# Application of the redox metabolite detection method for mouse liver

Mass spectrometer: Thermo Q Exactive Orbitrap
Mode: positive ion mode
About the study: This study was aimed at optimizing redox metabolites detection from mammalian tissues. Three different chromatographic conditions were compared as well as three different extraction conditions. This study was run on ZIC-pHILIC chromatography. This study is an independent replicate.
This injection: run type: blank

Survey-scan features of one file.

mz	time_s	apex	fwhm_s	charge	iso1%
139.018	543	2.2e5	6	-	-
171.149	544	1.6e6	435	-	-
229.235	544	4.5e4	152	-	-
212.986	544	3.2e4	48	-	-
130.159	546	9.6e5	27	-	-
251.070	546	3.6e4	56	-	-
498.289	550	1.6e5	21	1	28
462.267	550	1.3e5	23	1	28
480.278	550	1.1e5	23	-	-
124.076	550	3.4e4	94	-	-
74.097	552	3.0e6	14	-	-
139.018	552	2.5e5	8	-	-
186.944	552	4.7e4	97	-	-
167.045	552	3.9e4	127	-	-
529.294	552	3.4e4	8	-	-
283.175	555	3.2e4	14	-	-
168.069	556	1.0e5	8	-	-
118.086	556	9.4e4	18	-	-
344.228	556	8.2e4	12	-	-
300.202	556	7.2e4	14	-	-
152.071	556	4.5e4	91	-	-
127.087	556	3.2e4	58	-	-
180.102	556	3.2e4	122	-	-
128.071	558	3.7e4	289	-	-
130.159	561	8.3e5	9	-	-
139.018	561	2.5e5	50	-	-
98.984	561	7.5e4	27	-	-
268.893	562	5.4e4	81	-	-
72.081	562	3.3e4	64	-	-
236.897	564	3.3e4	112	-	-
74.097	570	2.6e6	15	-	-
183.138	570	3.6e4	193	-	-
156.077	571	4.4e4	39	-	-
164.128	576	6.2e4	133	-	-
180.045	576	5.3e4	30	-	-
551.218	577	3.4e4	112	-	-
136.062	580	3.7e4	62	-	-
145.170	580	3.1e4	8	-	-
130.159	582	8.5e5	30	-	-
198.896	586	4.7e4	50	-	-
344.228	589	7.4e4	11	-	-
388.254	589	6.3e4	12	-	-
183.965	592	5.9e4	38	-	-
113.107	594	4.5e4	80	-	-
512.416	594	3.3e4	9	-	-
213.149	594	3.3e4	89	-	-
140.107	594	3.1e4	76	-	-
218.975	595	9.6e4	49	-	-
98.984	595	9.0e4	15	-	-
284.197	595	7.8e4	138	-	-
165.051	595	6.6e4	125	-	-
140.002	595	4.2e4	130	-	-
150.128	595	3.4e4	86	-	-
74.097	597	3.0e6	11	-	-
262.888	597	1.8e5	30	-	-
239.923	597	1.0e5	53	-	-
236.985	597	5.2e4	48	-	-
338.924	597	3.9e4	26	-	-
164.921	598	3.4e5	52	-	-
244.024	598	4.4e4	37	-	-
223.945	598	4.2e4	49	-	-
382.837	598	4.2e4	23	-	-
292.942	598	3.8e4	22	-	-
199.930	598	3.8e4	38	-	-
284.870	600	8.0e4	28	-	-
98.984	600	6.9e4	10	-	-
258.967	600	3.7e4	34	-	-
74.097	602	2.3e6	8	-	-
142.939	602	3.4e5	45	-	-
297.897	602	4.7e4	32	-	-
260.001	604	1.4e5	42	-	-
180.894	604	5.1e4	53	-	-
372.066	604	4.8e4	121	-	-
319.879	604	4.1e4	28	-	-
306.852	604	4.0e4	37	-	-
217.941	604	3.6e4	45	-	-
460.269	604	3.4e4	76	-	-
304.860	604	3.4e4	42	-	-
202.997	604	3.4e4	41	-	-
204.913	606	7.9e4	56	-	-
224.979	606	5.6e4	50	-	-
374.063	606	5.4e4	85	-	-
145.170	606	3.4e4	40	-	-
213.185	606	3.1e4	46	-	-
240.957	609	1.2e5	53	-	-
157.134	609	3.6e4	51	-	-
471.105	609	3.3e4	25	-	-
238.888	611	6.7e4	58	-	-
533.326	617	2.9e5	15	-	-
498.288	617	7.4e4	15	-	-
480.278	617	6.8e4	18	-	-
531.310	617	6.6e4	13	-	-
136.076	617	3.4e4	24	-	-
111.117	617	3.2e4	39	-	-
130.159	622	6.7e5	26	-	-
344.228	622	4.2e4	20	-	-
157.029	622	3.5e4	53	-	-
408.273	622	3.5e4	24	-	-
252.159	622	3.1e4	39	-	-
388.254	624	3.9e4	20	-	-
